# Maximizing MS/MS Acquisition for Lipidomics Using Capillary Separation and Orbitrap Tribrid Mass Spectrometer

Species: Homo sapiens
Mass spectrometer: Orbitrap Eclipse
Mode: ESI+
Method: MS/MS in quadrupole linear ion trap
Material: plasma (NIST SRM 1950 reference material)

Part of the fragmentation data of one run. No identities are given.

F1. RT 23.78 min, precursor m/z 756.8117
mass_to_charge <- c(183.959, 478.447, 496.336)
intensity <- c(1000, 11, 19)

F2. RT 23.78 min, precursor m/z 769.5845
mass_to_charge <- c(71.081, 86.116, 91.128, 95.047, 125.026, 146.998, 184.078, 185.054, 186.000, 239.231, 441.336, 513.306, 586.498, 623.565, 645.619, 710.416)
intensity <- c(10, 46, 15, 17, 25, 216, 1000, 154, 16, 12, 14, 19, 11, 88, 762, 15)

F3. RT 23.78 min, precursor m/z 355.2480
mass_to_charge <- c(56.938, 67.024, 71.102, 73.018, 74.953, 81.073, 83.098, 85.090, 91.044, 95.031, 97.103, 107.070, 123.085, 133.065, 147.046, 149.063, 151.120, 165.162, 225.114, 249.199, 267.204, 269.004, 277.239, 285.001, 285.694, 302.906, 337.224, 339.014)
intensity <- c(117, 16, 34, 662, 30, 14, 26, 26, 586, 42, 21, 18, 31, 17, 28, 23, 20, 28, 18, 74, 68, 125, 37, 1000, 17, 19, 32, 24)

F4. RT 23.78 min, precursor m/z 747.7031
mass_to_charge <- c(83.024, 87.082, 88.053, 125.034, 142.101, 184.098, 185.053, 186.009, 187.000, 383.264, 389.116, 439.255, 440.118, 441.064, 495.294, 496.334, 525.198, 551.241, 551.613, 552.387, 566.451, 599.050, 607.460, 608.179, 608.483, 608.869, 685.855, 690.472)
intensity <- c(19, 22, 22, 19, 70, 1000, 272, 305, 142, 33, 35, 37, 98, 26, 173, 282, 72, 38, 19, 165, 181, 21, 38, 41, 103, 22, 19, 125)

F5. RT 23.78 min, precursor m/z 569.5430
mass_to_charge <- c(70.097, 71.080, 72.098, 86.120, 95.118, 96.105, 98.134, 99.134, 109.120, 125.129, 135.119, 137.154, 143.148, 149.119, 151.137, 153.166, 157.149, 163.117, 171.186, 184.133, 225.251, 253.279, 369.433, 457.361, 513.452)
intensity <- c(43, 591, 85, 69, 1000, 108, 100, 115, 571, 108, 417, 120, 44, 209, 78, 74, 80, 54, 70, 70, 630, 248, 42, 156, 147)

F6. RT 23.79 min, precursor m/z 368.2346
mass_to_charge <- c(56.972, 84.006, 87.022, 101.109, 197.142, 198.084, 256.103, 284.181, 297.077, 311.280, 312.186, 340.194, 352.768, 353.261)
intensity <- c(41, 11, 12, 87, 22, 27, 16, 16, 113, 106, 204, 25, 11, 1000)

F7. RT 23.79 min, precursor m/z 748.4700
mass_to_charge <- c(86.110, 127.035, 179.188, 184.037, 185.065, 186.095, 187.087, 188.064, 385.198, 439.276, 495.285, 495.892, 551.361, 607.429)
intensity <- c(46, 11, 12, 1000, 285, 230, 74, 13, 11, 62, 124, 20, 83, 23)

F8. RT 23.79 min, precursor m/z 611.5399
mass_to_charge <- c(66.941, 69.036, 70.997, 81.019, 85.045, 91.038, 95.026, 97.086, 109.020, 111.035, 123.031, 125.087, 193.204, 202.112, 222.141, 225.155, 240.143, 285.120, 286.098, 300.076, 326.120, 355.179, 356.177, 383.240, 443.174, 499.336, 555.480, 593.565)
intensity <- c(167, 720, 623, 264, 673, 143, 351, 948, 166, 554, 415, 203, 154, 472, 161, 176, 142, 213, 293, 145, 156, 397, 1000, 125, 127, 428, 655, 140)

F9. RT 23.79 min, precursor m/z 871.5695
mass_to_charge <- c(86.089, 97.125, 107.096, 109.080, 183.948, 185.131, 277.261, 284.050, 295.237, 325.941, 368.677, 375.101, 376.235, 393.440, 421.398, 487.118, 490.234, 508.193, 526.091, 547.515, 573.288, 687.389, 687.775, 688.101, 688.563, 689.125, 763.232, 829.518)
intensity <- c(90, 47, 30, 47, 249, 65, 26, 60, 35, 33, 28, 60, 33, 63, 30, 31, 43, 35, 35, 24, 25, 171, 62, 53, 1000, 67, 25, 30)

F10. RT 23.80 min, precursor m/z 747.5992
mass_to_charge <- c(86.085, 87.065, 124.983, 184.093, 185.091, 186.036, 187.022, 747.597)
intensity <- c(50, 11, 18, 1000, 373, 235, 39, 57)

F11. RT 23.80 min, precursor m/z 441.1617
mass_to_charge <- c(57.070, 69.025, 71.025, 81.107, 83.016, 97.060, 99.029, 109.058, 111.135, 121.114, 135.072, 153.098, 159.062, 181.070, 184.165, 199.065, 203.135, 247.235, 265.136, 328.069, 328.941, 341.200, 351.831, 352.202, 356.872, 381.268, 384.195, 385.139)
intensity <- c(43, 45, 42, 50, 106, 86, 1000, 93, 51, 46, 37, 37, 291, 109, 43, 30, 53, 47, 80, 104, 204, 98, 125, 141, 73, 212, 35, 393)

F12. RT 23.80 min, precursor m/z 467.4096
mass_to_charge <- c(57.055, 70.978, 81.087, 85.107, 89.084, 95.051, 104.086, 108.997, 110.118, 111.104, 112.079, 123.121, 133.077, 142.014, 156.176, 177.107, 184.094, 283.173, 311.282, 328.340, 330.104, 356.662, 368.329, 368.808, 398.820, 412.383, 418.870, 451.313)
intensity <- c(99, 134, 93, 136, 156, 81, 179, 66, 40, 36, 55, 43, 70, 58, 67, 35, 353, 44, 159, 108, 53, 36, 1000, 54, 47, 96, 37, 107)

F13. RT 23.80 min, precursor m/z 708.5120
mass_to_charge <- c(72.061, 81.055, 85.014, 86.066, 98.895, 102.101, 135.015, 147.001, 154.971, 173.032, 184.106, 185.014, 185.894, 273.220, 465.523, 481.494, 495.287, 546.034, 551.294, 556.803, 562.459, 579.197, 584.464, 584.942, 616.300, 636.513, 655.883, 708.507)
intensity <- c(16, 16, 30, 29, 29, 542, 29, 206, 58, 17, 1000, 146, 68, 20, 29, 20, 39, 20, 48, 29, 90, 25, 245, 43, 19, 18, 18, 290)

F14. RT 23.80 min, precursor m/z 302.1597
mass_to_charge <- c(54.964, 57.029, 69.032, 70.993, 81.024, 83.017, 90.973, 97.002, 99.070, 102.024, 105.119, 112.983, 116.973, 123.139, 125.996, 131.050, 141.143, 161.036, 162.016, 162.938, 173.109, 181.013, 199.916, 202.203, 212.080, 213.061, 218.040, 284.098)
intensity <- c(75, 91, 24, 19, 41, 39, 18, 21, 1000, 147, 27, 18, 23, 133, 16, 25, 54, 33, 43, 52, 27, 24, 24, 62, 17, 91, 30, 33)

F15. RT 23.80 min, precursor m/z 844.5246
mass_to_charge <- c(70.952, 84.985, 86.037, 91.021, 94.980, 97.125, 102.127, 124.996, 162.924, 184.076, 184.977, 236.200, 252.245, 256.303, 264.287, 282.271, 367.083, 502.527, 504.567, 520.577, 623.511, 661.516, 785.113, 785.495, 786.115)
intensity <- c(16, 23, 147, 11, 12, 23, 13, 11, 150, 96, 10, 12, 119, 23, 1000, 95, 11, 69, 41, 128, 37, 78, 12, 327, 13)

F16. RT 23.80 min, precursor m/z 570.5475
mass_to_charge <- c(60.024, 67.027, 69.047, 70.986, 83.067, 85.084, 86.042, 95.129, 97.034, 102.118, 109.051, 111.061, 121.110, 123.134, 135.177, 137.175, 184.081, 225.242, 252.212, 368.426, 550.430, 568.589)
intensity <- c(10, 14, 28, 34, 21, 28, 38, 55, 22, 11, 29, 16, 12, 42, 20, 14, 1000, 37, 16, 168, 17, 581)

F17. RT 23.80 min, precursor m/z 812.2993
mass_to_charge <- c(86.058, 87.075, 104.094, 124.906, 127.123, 184.065, 184.992, 186.038, 187.006, 188.002, 629.449, 753.509)
intensity <- c(71, 28, 17, 12, 14, 1000, 332, 370, 112, 42, 63, 14)

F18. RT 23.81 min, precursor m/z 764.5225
mass_to_charge <- c(81.059, 83.114, 95.072, 109.050, 121.063, 124.954, 135.061, 176.931, 184.043, 185.049, 195.012, 195.991, 226.088, 273.216, 337.261, 338.319, 523.194, 570.595, 571.591, 592.435, 593.535, 611.619, 624.503, 624.916)
intensity <- c(13, 10, 13, 13, 16, 22, 13, 31, 1000, 137, 996, 100, 11, 11, 13, 14, 13, 17, 240, 14, 142, 23, 70, 16)

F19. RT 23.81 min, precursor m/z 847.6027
mass_to_charge <- c(86.063, 95.085, 98.944, 125.024, 184.050, 185.001, 198.077, 246.091, 271.886, 283.751, 367.001, 405.206, 440.098, 469.339, 478.087, 490.316, 491.747, 504.523, 522.649, 572.580, 573.021, 584.537, 621.497, 666.567, 716.330, 772.273, 831.219, 831.757)
intensity <- c(39, 29, 22, 23, 1000, 118, 21, 58, 19, 24, 18, 28, 17, 21, 23, 54, 20, 32, 20, 35, 47, 16, 23, 21, 26, 23, 25, 25)

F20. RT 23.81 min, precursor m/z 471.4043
mass_to_charge <- c(70.988, 88.977, 107.017, 123.103, 135.061, 139.044, 153.023, 157.115, 163.003, 164.972, 174.947, 201.988, 206.985, 229.124, 231.172, 254.907, 260.802, 299.266, 308.222, 344.990, 349.331, 359.018, 366.144, 383.739, 404.440, 415.245, 415.663, 418.479)
intensity <- c(413, 1000, 36, 69, 188, 34, 41, 33, 103, 52, 45, 56, 37, 46, 31, 30, 31, 394, 35, 75, 34, 236, 29, 32, 51, 484, 92, 55)

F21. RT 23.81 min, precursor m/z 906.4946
mass_to_charge <- c(184.174, 220.936, 234.986, 238.812, 239.157, 267.942, 283.898, 295.299, 298.755, 306.124, 325.090, 342.896, 345.082, 354.984, 359.018, 393.437, 429.419, 478.433, 487.057, 490.235, 503.075, 506.318, 507.382, 532.510, 546.291, 552.421, 558.235, 662.436)
intensity <- c(1000, 156, 167, 254, 191, 371, 815, 166, 314, 186, 183, 222, 305, 663, 743, 517, 260, 344, 172, 161, 201, 557, 168, 187, 259, 393, 235, 190)

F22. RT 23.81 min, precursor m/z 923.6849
mass_to_charge <- c(114.999, 123.101, 184.044, 216.173, 222.075, 240.226, 258.906, 286.991, 298.018, 300.972, 301.748, 451.460, 459.310, 464.949, 485.404, 491.030, 511.111, 511.413, 524.247, 548.084, 550.404, 566.618, 650.760, 795.646, 797.685, 851.566, 865.688, 908.236)
intensity <- c(76, 58, 1000, 180, 53, 50, 49, 56, 78, 137, 49, 105, 56, 51, 86, 70, 62, 122, 67, 49, 74, 79, 89, 75, 80, 53, 86, 73)

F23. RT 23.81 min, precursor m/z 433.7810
mass_to_charge <- c(74.910, 81.091, 84.100, 98.947, 102.105, 143.169, 144.162, 165.036, 184.203, 192.886, 202.127, 208.837, 210.998, 212.851, 228.120, 234.143, 250.005, 284.228, 306.964, 318.319, 320.808, 325.005, 327.310, 335.737, 367.237, 367.779, 380.772, 385.078)
intensity <- c(23, 51, 65, 1000, 209, 55, 49, 30, 83, 29, 434, 77, 180, 94, 84, 64, 28, 115, 42, 36, 53, 41, 23, 35, 36, 25, 25, 65)

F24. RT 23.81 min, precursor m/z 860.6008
mass_to_charge <- c(78.997, 86.081, 95.107, 103.971, 109.096, 124.901, 184.094, 185.005, 221.902, 252.090, 264.261, 265.156, 277.153, 313.158, 448.169, 464.980, 494.154, 518.492, 518.840, 519.547, 520.974, 521.511, 523.384, 550.510, 553.349, 579.377, 601.419, 601.772)
intensity <- c(16, 33, 16, 13, 13, 20, 1000, 180, 13, 60, 130, 120, 28, 15, 13, 16, 24, 13, 13, 52, 14, 14, 18, 13, 19, 37, 27, 12)

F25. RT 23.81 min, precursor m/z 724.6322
mass_to_charge <- c(78.944, 85.091, 86.019, 121.001, 135.155, 136.952, 155.030, 184.072, 202.182, 211.054, 216.207, 234.742, 272.315, 286.063, 299.290, 341.147, 346.389, 483.298, 495.015, 517.358, 533.733, 541.363, 541.703, 559.554, 570.693, 583.651, 665.497, 706.627)
intensity <- c(14, 30, 35, 17, 27, 16, 24, 1000, 20, 20, 19, 18, 16, 13, 170, 13, 447, 14, 14, 15, 15, 112, 30, 13, 51, 17, 45, 170)

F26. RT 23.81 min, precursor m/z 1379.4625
mass_to_charge <- c(104.112, 436.668, 460.650, 461.747, 462.729, 478.202, 489.687, 490.763, 504.701, 518.801, 521.689, 532.949, 546.685, 547.053, 550.403, 563.851, 574.851, 588.924, 591.810, 605.955, 616.833, 622.037, 632.912, 633.899, 648.006, 675.899, 692.162, 743.144)
intensity <- c(255, 170, 282, 285, 1000, 263, 178, 753, 335, 155, 200, 395, 312, 493, 198, 325, 771, 823, 321, 213, 273, 265, 259, 276, 343, 298, 174, 167)

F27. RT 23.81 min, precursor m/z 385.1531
mass_to_charge <- c(73.032, 90.987, 148.972, 151.056, 167.045, 169.063, 221.067, 222.112, 223.155, 224.934, 225.237, 225.964, 227.030, 229.023, 230.894, 239.070, 239.760, 240.132, 241.024, 246.148, 283.045, 297.126, 298.021, 299.045, 299.712, 300.185, 301.041, 331.301)
intensity <- c(210, 246, 327, 172, 411, 152, 218, 74, 485, 498, 444, 197, 1000, 211, 71, 286, 91, 81, 577, 112, 86, 290, 108, 240, 89, 75, 336, 190)

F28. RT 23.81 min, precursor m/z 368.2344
mass_to_charge <- c(57.006, 66.991, 71.056, 72.960, 81.009, 85.040, 91.049, 102.127, 109.038, 119.145, 127.130, 135.056, 147.101, 149.041, 167.062, 175.111, 202.980, 225.084, 281.071, 282.970, 298.259, 299.086, 311.227, 312.301, 313.213, 327.092, 351.159, 354.205)
intensity <- c(200, 32, 29, 58, 67, 40, 62, 75, 68, 47, 95, 34, 49, 999, 823, 27, 29, 85, 221, 36, 51, 1000, 41, 135, 90, 286, 39, 443)

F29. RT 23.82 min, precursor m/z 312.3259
mass_to_charge <- c(57.058, 68.991, 71.070, 72.941, 74.097, 83.050, 84.965, 88.065, 91.129, 97.045, 121.053, 123.164, 137.073, 164.857, 221.090, 222.060, 225.158, 225.990, 227.004, 228.008, 239.034, 240.012, 241.113, 249.082, 256.131, 267.248, 297.023, 297.367)
intensity <- c(939, 150, 112, 195, 182, 126, 123, 106, 151, 170, 135, 169, 148, 106, 503, 917, 412, 337, 107, 129, 427, 1000, 113, 246, 115, 244, 122, 226)

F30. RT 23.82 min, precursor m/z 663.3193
mass_to_charge <- c(85.020, 104.092, 174.101, 184.117, 286.085, 298.108, 339.316, 345.339, 384.850, 427.768, 439.022, 454.958, 469.690, 495.281, 495.782, 496.776, 497.112, 510.940, 511.721, 512.134, 539.038, 551.348, 607.375, 620.711, 621.199, 645.946, 646.322, 646.987)
intensity <- c(45, 45, 36, 86, 1000, 32, 38, 34, 37, 55, 47, 75, 63, 142, 33, 139, 39, 36, 90, 75, 101, 245, 158, 97, 45, 148, 468, 49)

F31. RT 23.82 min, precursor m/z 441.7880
mass_to_charge <- c(81.098, 99.072, 102.052, 123.091, 135.077, 159.020, 183.998, 201.920, 202.243, 216.045, 245.054, 250.056, 260.236, 284.351, 284.826, 285.136, 334.791, 352.962, 353.355, 355.993, 357.171, 357.702, 367.167, 371.692, 372.250, 391.742, 399.686, 400.024)
intensity <- c(103, 537, 514, 217, 129, 253, 184, 179, 164, 703, 164, 169, 105, 291, 129, 81, 446, 277, 117, 86, 100, 469, 97, 1000, 227, 157, 244, 317)

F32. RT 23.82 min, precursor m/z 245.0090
mass_to_charge <- c(54.953, 56.905, 72.967, 81.097, 83.043, 84.041, 94.970, 99.073, 104.940, 107.023, 109.106, 111.135, 112.038, 125.105, 133.104, 135.166, 144.936, 149.180, 157.019, 160.952, 162.943, 170.976, 174.948, 178.985, 184.929, 189.202, 217.070, 227.060)
intensity <- c(1000, 179, 295, 270, 817, 545, 385, 598, 173, 121, 225, 253, 161, 221, 268, 146, 361, 175, 145, 648, 861, 273, 157, 256, 143, 342, 239, 240)

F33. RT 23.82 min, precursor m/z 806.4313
mass_to_charge <- c(85.895, 86.979, 91.934, 96.049, 105.024, 105.869, 107.003, 128.015, 183.157, 183.787, 185.976, 419.286, 478.399, 496.388, 550.372, 568.350, 623.605)
intensity <- c(27, 177, 11, 36, 38, 36, 40, 72, 255, 1000, 20, 12, 83, 142, 68, 18, 56)

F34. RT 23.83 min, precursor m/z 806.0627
mass_to_charge <- c(183.922, 496.375)
intensity <- c(1000, 15)

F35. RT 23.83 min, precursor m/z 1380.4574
mass_to_charge <- c(104.068, 461.661, 462.757, 463.697, 490.797, 491.761, 503.880, 505.843, 521.723, 532.799, 546.896, 547.704, 563.938, 564.886, 588.977, 589.831, 591.785, 605.059, 605.728, 606.148, 608.729, 621.940, 633.961, 648.891, 676.002, 693.000, 758.118, 797.125)
intensity <- c(180, 205, 1000, 461, 227, 202, 256, 182, 480, 158, 792, 261, 197, 389, 489, 545, 311, 189, 164, 155, 184, 242, 271, 326, 182, 162, 192, 167)

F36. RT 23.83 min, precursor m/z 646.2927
mass_to_charge <- c(61.991, 71.080, 85.039, 103.985, 109.038, 184.023, 216.214, 241.051, 285.927, 286.344, 287.204, 288.003, 333.990, 395.460, 506.536, 535.343, 591.455)
intensity <- c(22, 16, 23, 16, 10, 194, 12, 11, 17, 428, 1000, 12, 10, 11, 11, 50, 41)

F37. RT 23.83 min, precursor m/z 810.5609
mass_to_charge <- c(87.104, 125.028, 184.188, 185.060, 186.081, 187.064, 188.042)
intensity <- c(24, 25, 1000, 372, 280, 60, 10)

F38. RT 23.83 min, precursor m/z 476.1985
mass_to_charge <- c(86.052, 87.103, 123.099, 142.028, 148.915, 167.069, 202.131, 221.935, 223.066, 223.983, 225.092, 226.075, 227.083, 228.071, 240.027, 241.165, 242.096, 284.131, 299.003, 299.919, 300.251, 301.008, 302.168, 372.054, 419.281, 420.302, 423.118, 423.458)
intensity <- c(948, 349, 242, 905, 247, 266, 359, 213, 316, 215, 217, 334, 298, 212, 418, 258, 202, 273, 296, 250, 223, 399, 240, 587, 215, 1000, 264, 273)

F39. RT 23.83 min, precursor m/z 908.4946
mass_to_charge <- c(86.084, 87.024, 104.100, 163.073, 169.088, 183.998, 202.936, 221.040, 242.009, 242.946, 244.045, 259.052, 260.091, 262.047, 283.995, 286.995, 287.883, 419.338, 478.296, 478.992, 479.407, 480.500, 491.201, 550.286, 550.723, 551.327, 608.104, 864.565)
intensity <- c(841, 131, 187, 106, 92, 163, 76, 88, 157, 264, 555, 84, 100, 107, 77, 396, 419, 109, 1000, 203, 529, 87, 150, 979, 133, 841, 80, 335)

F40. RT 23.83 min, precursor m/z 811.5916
mass_to_charge <- c(86.103, 87.095, 98.970, 184.078, 185.068, 186.043, 186.941, 188.029, 210.233, 236.948, 241.269, 267.241, 421.073, 458.749, 475.072, 491.551, 493.005, 494.340, 498.596, 624.523, 629.551, 630.421, 630.777, 672.599, 753.922, 754.331, 785.251, 796.954)
intensity <- c(149, 59, 31, 1000, 280, 209, 29, 43, 31, 13, 14, 17, 30, 23, 21, 19, 20, 14, 14, 36, 16, 76, 38, 20, 17, 60, 19, 30)

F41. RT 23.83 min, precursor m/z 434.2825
mass_to_charge <- c(56.981, 69.035, 81.079, 83.983, 85.066, 119.134, 121.078, 123.094, 124.138, 136.142, 149.066, 167.030, 168.203, 183.935, 202.069, 216.170, 240.159, 245.127, 284.124, 284.717, 285.164, 285.957, 302.231, 334.940, 355.759, 385.235, 412.296, 416.245)
intensity <- c(308, 305, 421, 418, 343, 305, 265, 866, 265, 216, 206, 273, 249, 240, 1000, 520, 222, 309, 225, 962, 426, 247, 391, 210, 326, 422, 328, 213)

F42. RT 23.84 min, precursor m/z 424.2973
mass_to_charge <- c(81.086, 89.026, 99.122, 184.200, 205.180, 239.020, 351.948, 353.166, 353.674, 367.351, 368.218, 396.263, 406.307)
intensity <- c(14, 32, 351, 18, 11, 20, 21, 202, 20, 11, 1000, 14, 18)

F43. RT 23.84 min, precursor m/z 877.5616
mass_to_charge <- c(86.032, 104.104, 125.002, 133.094, 184.040, 185.030, 253.779, 256.047, 285.134, 325.135, 376.216, 450.006, 464.770, 476.091, 479.303, 495.792, 504.906, 536.471, 549.226, 552.219, 562.196, 566.296, 577.396, 595.296, 617.896, 741.533, 804.480, 831.467)
intensity <- c(78, 239, 253, 97, 1000, 231, 65, 198, 110, 189, 86, 119, 96, 77, 110, 88, 118, 82, 75, 75, 69, 173, 201, 115, 122, 150, 147, 86)

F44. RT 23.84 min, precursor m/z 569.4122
mass_to_charge <- c(135.177, 136.152, 137.168, 149.196, 151.156, 153.171, 165.213, 167.169, 254.295)
intensity <- c(1000, 92, 367, 500, 204, 173, 83, 74, 691)

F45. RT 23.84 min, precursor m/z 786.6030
mass_to_charge <- c(70.968, 81.012, 83.025, 86.056, 97.007, 109.072, 111.085, 112.982, 123.164, 154.061, 184.112, 184.998, 185.807, 186.133, 194.173, 266.187, 284.341, 292.182, 310.276, 315.292, 570.595, 571.583, 605.330, 605.647, 625.349, 647.509, 729.381, 770.698)
intensity <- c(21, 39, 42, 81, 34, 66, 25, 14, 26, 14, 1000, 85, 18, 37, 20, 86, 32, 57, 291, 15, 20, 31, 18, 16, 15, 33, 37, 20)

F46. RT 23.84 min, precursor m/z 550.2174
mass_to_charge <- c(72.922, 149.044, 221.072, 222.063, 223.084, 224.122, 225.032, 226.041, 227.988, 238.751, 239.240, 240.086, 241.095, 242.094, 295.135, 297.219, 300.044, 301.076, 356.005, 356.711, 371.075, 372.226, 384.852, 426.901, 441.203, 468.818, 497.419, 510.946)
intensity <- c(96, 100, 197, 261, 348, 123, 208, 125, 126, 124, 197, 322, 252, 192, 116, 147, 180, 111, 155, 360, 134, 128, 1000, 667, 133, 434, 236, 172)

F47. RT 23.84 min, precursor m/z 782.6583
mass_to_charge <- c(183.938, 496.383)
intensity <- c(1000, 15)

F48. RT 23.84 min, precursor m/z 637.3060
mass_to_charge <- c(69.014, 86.103, 105.117, 141.940, 155.006, 184.130, 185.133, 185.924, 206.075, 213.799, 310.840, 328.952, 365.050, 391.358, 393.149, 455.197, 469.229, 470.265, 526.234, 578.123, 581.236, 582.284, 582.961, 584.301, 585.525, 603.473, 620.046, 620.612)
intensity <- c(40, 89, 58, 43, 36, 797, 201, 74, 48, 43, 36, 48, 44, 56, 41, 66, 51, 59, 556, 50, 61, 1000, 62, 84, 38, 86, 48, 215)

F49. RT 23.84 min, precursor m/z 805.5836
mass_to_charge <- c(86.121, 124.920, 146.957, 184.030, 185.006, 600.488, 621.533, 622.549, 623.162, 746.512)
intensity <- c(117, 35, 115, 1000, 14, 60, 39, 281, 10, 103)

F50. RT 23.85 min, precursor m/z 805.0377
mass_to_charge <- c(97.095, 147.018, 184.111, 184.821, 186.080, 201.203, 215.890, 265.307, 266.279, 298.983, 310.345, 400.138, 400.997, 483.161, 490.808, 498.224, 500.856, 526.177, 550.284, 565.910, 599.450, 600.505, 621.465, 622.535, 666.678, 733.550, 746.530, 777.425)
intensity <- c(60, 185, 1000, 104, 53, 80, 50, 46, 99, 47, 51, 60, 46, 87, 70, 91, 67, 110, 130, 61, 50, 46, 116, 126, 64, 47, 131, 74)

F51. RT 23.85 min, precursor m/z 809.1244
mass_to_charge <- c(86.108, 87.103, 104.096, 124.987, 184.114, 185.051, 186.048, 187.057)
intensity <- c(66, 20, 11, 30, 1000, 343, 212, 26)
